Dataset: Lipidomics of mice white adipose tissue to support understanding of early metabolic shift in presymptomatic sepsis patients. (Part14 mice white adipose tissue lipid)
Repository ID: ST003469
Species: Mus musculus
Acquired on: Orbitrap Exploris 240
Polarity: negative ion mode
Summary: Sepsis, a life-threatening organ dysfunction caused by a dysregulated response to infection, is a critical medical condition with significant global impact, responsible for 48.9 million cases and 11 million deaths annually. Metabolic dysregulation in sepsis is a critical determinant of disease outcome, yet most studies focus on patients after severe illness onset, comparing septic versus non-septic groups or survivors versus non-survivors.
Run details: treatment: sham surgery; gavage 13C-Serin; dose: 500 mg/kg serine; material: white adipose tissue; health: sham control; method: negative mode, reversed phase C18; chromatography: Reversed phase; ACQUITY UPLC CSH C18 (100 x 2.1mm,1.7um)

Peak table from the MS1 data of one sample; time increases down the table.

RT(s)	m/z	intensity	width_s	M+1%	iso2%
642	1146.088	4.7e5	25	83	89
642	1136.064	4.6e5	7	93	-
643	1138.064	6.4e5	8	71	-
643	1067.090	2.2e5	8	90	50
650	1191.096	2.2e5	8	93	87
651	210.950	4.5e5	140	-	-
651	704.515	3.8e5	11	-	-
652	225.897	2.6e5	86	-	-
652	786.369	1.0e6	13	48	70
652	221.025	3.4e5	32	-	-
652	239.949	3.0e5	21	-	-
652	796.397	2.6e5	10	62	37
652	996.077	2.4e5	16	-	-
653	743.139	2.1e6	9	71	56
653	705.512	1.5e6	11	43	12
653	891.176	1.2e6	9	85	-
653	801.126	9.2e5	9	72	56
653	935.111	3.2e5	12	82	-
653	1177.176	2.4e5	16	70	53
653	956.120	9.3e5	10	51	25
653	773.499	3.7e5	12	44	-
653	940.483	3.2e5	12	53	19
653	983.206	2.6e5	11	-	-
654	776.340	1.8e6	14	46	98
654	1131.133	1.5e6	8	97	100
654	810.526	8.8e5	11	51	14
654	780.336	6.6e5	14	40	-
654	1199.120	3.2e5	10	-	-
655	206.973	2.3e6	103	5	-
655	777.473	6.5e5	12	53	-
655	872.496	5.9e5	11	43	17
655	878.513	2.7e5	12	53	-
655	877.213	2.6e5	15	-	-
655	953.122	1.8e6	11	90	84
656	1200.120	3.1e5	11	90	64
656	229.874	2.5e5	35	-	-
656	857.609	2.4e5	12	33	-
656	998.076	2.3e5	14	-	-
656	745.548	2.2e5	11	-	-
656	997.077	2.2e5	13	-	-
657	1071.167	1.9e6	10	103	100
657	256.955	3.8e5	109	-	-
658	856.606	4.0e5	14	-	-
658	493.242	2.4e5	24	30	-
659	1088.160	3.8e5	23	93	92
659	1061.138	3.0e5	16	95	-
659	751.547	3.0e5	12	27	-
659	261.892	2.2e5	106	-	-
659	219.845	6.9e5	107	-	-
659	1139.154	6.5e5	12	92	89
659	1063.136	3.5e5	22	75	60
659	217.866	2.6e5	105	-	-
659	299.002	2.2e5	92	-	-
660	221.842	4.7e5	107	-	-
661	774.544	8.3e5	10	47	13
661	750.544	6.1e5	12	-	-
661	1162.054	3.6e5	8	74	52
661	768.554	3.2e5	12	50	18
661	1160.055	2.7e5	8	91	-
663	1152.026	2.5e5	10	88	69
668	985.204	2.4e5	11	54	-
668	984.206	2.3e5	13	-	-
668	1206.061	2.7e5	20	-	-
668	1209.060	2.6e5	20	75	50
670	1187.136	2.5e5	21	95	-
670	1198.030	8.9e5	13	76	65
670	1208.059	3.4e5	20	-	-
670	1207.061	2.8e5	21	-	-
671	1196.031	5.6e5	13	97	-
671	1188.002	3.0e5	14	79	81
680	1071.170	6.9e5	13	102	103
680	341.049	2.2e5	128	-	-
682	1080.142	2.3e5	12	90	101
683	996.077	2.2e6	11	83	105
683	977.152	1.7e6	11	77	68
683	978.018	1.3e6	11	70	70
683	976.020	8.5e5	11	85	-
683	1010.129	5.5e5	11	82	106
683	815.178	4.1e5	10	75	63
683	862.184	4.1e5	9	-	-
683	1002.100	3.8e5	11	64	-
683	1072.101	2.6e5	20	70	-
683	1070.115	2.4e5	11	-	-
684	1006.105	7.2e5	10	79	65
684	1020.156	2.2e5	10	56	60
684	949.158	3.7e5	12	87	85
684	789.144	2.4e5	9	68	54
685	861.183	4.8e5	10	-	-
685	863.183	3.4e5	10	53	29
700	1152.025	3.1e5	11	79	73
700	1139.153	2.3e5	25	103	103
701	700.528	1.3e6	13	42	12
702	844.607	4.1e5	14	49	17
705	1028.160	1.1e6	19	-	-
705	768.554	3.0e5	12	49	12
705	955.121	2.7e5	20	-	-
706	1030.157	2.9e5	17	50	19
707	1198.030	6.4e5	13	76	70
707	1196.032	4.3e5	12	100	-
707	1208.058	3.2e5	11	65	45
707	1188.001	2.2e5	17	87	92
708	1027.160	1.8e6	19	-	-
708	207.837	5.2e5	89	-	-
708	215.868	3.7e5	105	-	-
708	1029.158	6.3e5	19	-	-
711	205.840	5.4e5	88	-	-
711	229.920	2.4e5	106	-	-
714	1231.201	2.4e5	11	73	60
715	750.544	1.6e6	12	46	14
715	1115.213	2.2e5	11	106	110
715	1229.204	2.2e5	11	-	-
716	1146.109	2.5e5	19	97	-
716	1162.055	2.4e5	11	77	-
716	1149.110	2.2e5	17	-	-
719	1148.109	3.2e5	16	-	-
720	803.628	6.6e5	14	43	15
720	1057.224	2.6e5	13	106	102
722	1110.124	4.2e5	16	95	83
723	776.559	2.4e5	11	51	-
724	1102.087	1.4e6	10	66	49
724	1138.063	1.4e6	12	-	-
724	965.195	1.2e6	10	85	81
724	893.155	9.1e5	10	79	72
724	1136.065	9.1e5	12	94	-
724	1028.186	7.9e5	7	85	89
724	1140.061	7.7e5	12	58	-
724	1127.169	7.0e5	12	85	80
724	953.121	3.0e5	22	-	-
724	1113.128	2.4e5	16	-	-
724	803.104	2.2e5	10	70	67
725	1100.090	1.2e6	10	91	-
725	1092.058	1.1e6	11	69	61
725	1079.188	9.0e5	10	75	88
725	1090.060	6.7e5	11	-	-
725	1001.171	6.1e5	10	95	-
725	1130.032	4.7e5	12	-	-
725	875.145	3.6e5	13	87	62
725	1003.170	6.8e5	12	71	53
726	1139.064	9.6e5	12	-	-
727	1091.061	7.4e5	10	-	-
727	1128.035	5.9e5	12	91	-
727	1126.035	3.9e5	12	85	-
727	1131.031	3.0e5	11	73	36
728	1062.066	3.4e5	12	64	60
728	1072.106	3.0e5	16	69	-
728	1060.067	2.5e5	12	81	-
728	1070.111	2.4e5	14	83	-
731	1025.161	2.3e6	13	92	89
731	1200.028	3.4e5	13	69	-
731	954.122	2.8e5	18	-	-
733	1198.029	5.8e5	12	79	-
733	1196.030	3.7e5	12	99	-
734	1208.057	2.3e5	13	-	-
735	1242.075	4.3e5	12	80	68
735	1252.104	3.1e5	12	79	-
735	1161.218	2.8e5	13	102	105
735	1229.204	2.5e5	15	99	-
736	1116.213	2.9e5	14	98	71
736	1240.076	2.6e5	11	98	-
736	1250.106	2.4e5	13	100	-
737	1115.212	2.5e5	14	-	-
743	726.325	4.5e5	8	40	94
748	726.544	4.6e5	13	62	15
749	1007.235	3.5e5	13	-	-
749	856.662	2.9e5	14	37	-
749	1131.131	2.4e5	11	97	88
750	1105.126	2.2e5	12	-	-
750	1040.228	3.9e5	13	42	-
750	1106.136	3.0e5	12	77	51
751	1064.187	1.3e6	10	88	-
751	1050.121	9.0e5	16	42	14
751	855.659	6.2e5	12	-	-
751	1067.189	5.0e5	11	84	-
751	1070.206	3.7e5	12	-	-
751	1009.234	3.4e5	12	59	-
751	756.554	2.4e5	12	-	-
751	1042.142	2.3e5	6	71	-
752	1037.096	1.7e6	16	-	-
752	1163.052	2.8e5	15	-	-
752	832.606	2.1e6	14	55	14
752	963.269	3.5e5	10	88	83
752	1008.236	3.2e5	13	-	-
752	1061.143	2.5e5	11	93	-
752	830.646	2.4e5	13	39	-
753	1049.122	1.6e6	16	-	-
753	1066.185	9.3e5	11	-	-
753	1104.135	2.7e5	12	96	-
753	1069.205	2.6e5	13	-	-
754	1038.093	1.7e6	16	61	40
754	1034.098	1.4e6	16	85	-
755	1142.144	2.8e5	14	81	65
755	1042.133	2.2e5	16	-	-
756	829.643	4.1e5	14	-	-
756	1089.156	2.1e5	12	-	-
758	1052.173	3.4e5	13	102	-
759	1051.177	2.6e5	9	-	-
759	1062.065	5.9e5	9	70	56
759	1060.067	4.5e5	7	84	-
759	1070.094	2.7e5	10	93	-
759	1052.039	2.5e5	9	88	68
761	1072.096	3.5e5	11	-	-
763	895.154	9.6e5	16	57	31
764	1083.170	1.9e6	12	-	-
765	1085.169	5.6e5	10	57	-
765	1028.193	1.8e6	11	-	-
765	893.155	1.3e6	17	80	-
765	203.087	4.2e5	12	-	-
766	1096.053	7.6e5	12	50	-
766	1099.097	2.3e5	12	-	-
767	1024.177	2.3e5	13	-	-
768	794.570	2.7e5	12	-	-
768	755.341	2.6e5	12	-	-
768	762.369	2.6e5	12	-	-
768	753.344	2.6e5	12	-	-
770	754.338	5.7e5	12	-	-
770	752.340	5.7e5	12	-	-
770	756.336	2.2e5	11	37	-
775	205.840	4.7e5	24	-	-
775	207.837	4.7e5	17	-	-
778	1128.036	2.3e5	9	84	80
778	1302.042	2.3e5	12	-	-
779	1138.064	3.2e5	16	-	-
779	1099.096	2.6e5	8	-	-
780	1084.165	1.1e6	7	-	-
780	1152.021	8.3e5	6	71	60
781	1110.118	1.8e6	8	98	96
781	1160.053	6.7e5	7	106	-
781	1150.021	4.6e5	7	93	-
781	1139.066	3.2e5	14	74	-
781	1136.066	2.4e5	18	107	-
781	1125.172	2.2e5	7	97	-
782	1055.091	4.2e5	6	82	99
782	1039.196	3.6e5	7	55	-
782	1162.051	9.1e5	7	76	52
782	1037.194	3.5e5	8	-	-
783	1089.156	6.0e5	3	-	-
783	1170.082	3.6e5	6	89	74
783	1127.172	3.6e5	9	71	-
783	1058.225	3.5e5	8	68	47
784	1063.137	1.5e6	6	67	42
784	1061.139	1.2e6	6	105	-
784	1144.147	5.0e5	6	27	-
784	1038.196	3.9e5	7	-	-
784	1024.179	2.8e5	8	-	-
784	829.643	2.2e5	8	-	-
784	1139.153	2.3e6	8	-	-
784	805.104	1.3e6	6	48	28
784	804.106	1.3e6	7	-	-
784	753.344	6.1e5	5	-	-
784	921.150	3.0e5	7	82	63
784	898.152	2.6e5	6	-	-
784	1091.148	2.6e5	8	91	58
784	1057.224	2.4e5	20	-	-
785	1017.197	4.4e5	7	-	-
785	680.515	2.9e5	5	-	-
785	297.153	2.5e5	10	-	-
786	681.512	1.1e6	6	52	-
786	242.943	7.4e5	32	-	-
786	952.233	3.2e5	4	96	-
786	951.233	3.0e5	5	-	-
786	1131.262	2.7e5	5	-	-
786	752.340	1.4e6	6	-	-
786	754.338	1.3e6	6	44	37
786	762.369	1.1e6	5	40	67
786	1229.204	9.7e5	6	113	106
786	325.184	6.6e5	17	20	-
786	753.474	5.5e5	5	42	-
786	1191.097	4.9e5	3	95	106
786	1097.203	4.5e5	5	-	-
786	1151.188	4.0e5	6	95	-
786	772.398	3.4e5	3	51	-
786	310.931	3.0e5	42	-	-
787	1235.144	1.6e6	5	122	-
787	1145.091	8.6e5	5	-	-
787	1221.188	7.7e5	6	-	-
787	1180.187	7.0e5	5	47	-
787	235.926	6.1e5	23	-	-
787	249.978	5.4e5	7	-	-
787	1351.136	4.1e5	3	-	-
787	1350.136	3.0e5	4	-	-
787	1122.206	2.6e5	3	-	-
787	371.065	2.5e5	6	-	-
787	892.176	2.5e5	5	-	-
787	1027.243	2.4e5	3	-	-
787	492.108	2.3e5	4	-	-
787	951.147	2.1e5	3	71	-
788	683.172	1.2e6	3	45	44
788	1146.093	1.0e6	9	79	61
788	339.200	4.3e5	7	-	-
788	1281.152	2.7e5	3	-	-
788	1057.041	2.6e5	3	-	-
788	1290.172	5.9e5	4	101	90
788	1213.159	4.6e5	2	57	-
788	1157.180	3.2e5	5	-	-
789	1241.144	6.2e5	4	-	-
790	1216.104	1.1e6	5	120	97
790	1144.159	7.5e5	6	108	-
791	1125.267	2.4e6	3	76	86
791	1155.190	1.8e6	5	55	-
791	203.074	1.5e6	5	-	-
791	803.196	1.4e6	5	63	-
791	877.214	1.2e6	4	-	-
791	878.214	1.2e6	3	76	-
791	201.071	1.1e6	5	-	-
791	227.495	1.1e6	5	-	-
791	1044.179	9.0e5	5	-	-
791	922.150	8.2e5	5	-	-
791	275.072	7.8e5	3	-	-
791	935.110	2.4e6	5	83	87
791	1161.213	2.4e6	4	-	-
791	1178.121	2.0e6	5	114	-
791	981.116	1.8e6	5	64	72
791	953.121	1.8e6	6	89	-
791	1164.215	1.3e6	3	-	-
791	812.541	9.2e5	6	-	-
791	1098.204	8.5e5	4	-	-
791	227.492	8.5e5	5	-	-
791	1025.235	7.9e5	5	-	-
791	1249.176	7.0e5	5	-	-
791	243.053	6.7e5	3	-	-
791	713.057	4.4e5	3	-	-
792	1240.141	1.1e6	7	-	-
792	1043.181	6.5e5	6	-	-
793	955.120	2.0e6	6	52	37
793	923.150	8.7e5	4	-	-
793	921.150	7.7e5	3	-	-
793	1033.176	4.6e5	3	-	-
794	1221.185	1.4e6	8	104	102
794	707.528	6.4e5	5	-	-
794	1145.093	4.0e5	9	-	-
795	892.176	3.7e5	4	-	-
795	1026.244	3.5e5	5	-	-
795	1012.144	3.4e5	3	-	-
795	1014.092	3.3e5	3	-	-
795	891.177	2.9e5	5	-	-
795	995.076	9.4e5	3	85	78
795	950.165	8.0e5	9	-	-
795	1203.123	3.4e5	3	-	-
796	1289.171	1.0e6	10	112	-
796	1211.155	7.1e5	13	104	-
796	817.644	6.9e5	5	50	-
796	1200.112	4.1e5	3	-	-
796	378.918	3.8e5	22	-	-
796	843.659	3.5e5	5	77	-
797	1293.166	7.7e5	9	82	62
797	1057.226	5.6e5	5	85	95
797	1171.086	4.6e5	5	-	-
797	1368.183	3.0e5	5	-	-
797	875.683	2.2e5	7	-	-
798	1031.183	1.1e6	3	84	45
798	949.163	1.0e6	8	-	-
798	1039.212	4.8e5	6	98	103
798	1174.100	2.4e5	4	-	-
799	951.160	9.2e5	8	68	-
800	1292.169	1.1e6	14	-	-
800	1239.167	4.9e5	12	-	-
800	1133.229	4.1e5	7	86	67
800	206.973	8.5e5	15	-	-
800	1071.098	2.2e5	8	92	-
801	1252.103	8.2e5	8	74	-
801	1250.106	6.4e5	10	95	-
801	817.157	4.0e5	8	-	-
801	818.157	3.9e5	4	-	-
801	1183.201	3.1e5	7	-	-
801	1260.134	3.0e5	8	120	-
802	609.557	6.8e5	6	36	-
802	819.156	3.6e5	8	-	-
802	491.359	2.6e5	14	-	-
802	1161.218	2.1e6	4	93	-
802	1242.075	8.2e5	9	62	66
802	873.670	7.1e5	4	52	-
802	1312.070	5.6e5	15	-	-
802	1241.166	4.6e5	12	-	-
802	981.117	3.7e5	5	-	-
802	1134.133	3.6e5	6	62	-
802	508.876	2.2e5	13	-	-
803	1088.148	2.2e6	3	82	85
803	1182.200	5.0e5	9	-	-
803	1116.056	4.4e5	5	100	84
803	1216.148	3.9e5	8	-	-
803	1101.189	3.5e5	7	-	-
803	1131.135	3.2e5	17	-	-
803	1315.069	2.7e5	6	-	-
803	1311.165	2.7e5	7	-	-
803	1174.196	2.7e5	5	-	-
804	843.658	1.5e6	4	58	-
804	953.123	1.4e6	5	67	-
804	1170.083	1.2e6	5	85	86
804	778.575	9.5e5	5	54	-
804	1093.145	8.6e5	5	72	59
804	1018.196	5.6e5	7	-	-
804	1240.076	5.6e5	8	-	-
804	983.116	3.3e5	3	-	-
804	911.646	2.7e5	5	-	-
804	1186.133	2.6e5	10	-	-
804	1123.207	2.3e5	9	-	-
804	1160.054	2.0e6	5	93	-
804	1152.023	1.3e6	5	71	61
804	1150.023	9.0e5	5	97	-
804	956.121	6.5e5	3	54	-
